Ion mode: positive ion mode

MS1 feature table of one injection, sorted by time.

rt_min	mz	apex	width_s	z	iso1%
10.17	153.980	7.1e0	6	-	-
10.18	360.312	3.6e1	4	-	-
10.20	100.509	2.3e1	15	-	-
10.20	111.112	9.1e0	4	-	-
10.21	338.256	6.1e0	5	-	-
10.22	337.234	2.4e1	8	-	-
10.22	102.089	8.1e0	5	-	-
10.23	158.003	2.5e1	11	-	-
10.23	130.008	1.3e1	4	-	-
10.24	253.224	8.1e0	5	-	-
10.25	141.961	5.2e1	33	-	-
10.26	186.964	3.7e1	7	-	-
10.27	100.511	2.5e1	3	-	-
10.27	165.989	1.0e1	5	-	-
10.27	346.295	4.2e1	13	-	-
10.27	297.240	1.6e1	5	-	-
10.28	360.312	4.5e1	6	-	-
10.28	115.967	2.2e1	12	-	-
10.28	100.012	9.1e0	6	-	-
10.28	145.953	7.7e0	9	-	-
10.28	101.510	6.1e0	5	-	-
10.29	143.958	1.7e1	4	-	-
10.29	191.183	1.7e1	5	-	-
10.29	243.895	7.1e0	6	-	-
10.30	368.142	3.9e1	3	-	-
10.31	139.988	3.2e1	10	-	-
10.31	705.329	2.2e1	6	2	67
10.31	568.232	1.2e1	3	-	-
10.31	358.167	7.1e0	5	-	-
10.32	261.220	5.4e1	6	-	-
10.32	701.349	3.1e1	5	-	-
10.32	515.320	2.6e1	4	-	-
10.32	366.641	2.1e1	6	-	-
10.32	159.971	1.2e1	5	-	-
10.32	102.013	1.1e1	4	-	-
10.32	110.518	9.1e0	3	-	-
10.32	101.071	8.1e0	5	-	-
10.33	695.402	3.7e1	5	-	-
10.33	569.254	1.5e1	5	-	-
10.33	100.016	1.3e1	4	-	-
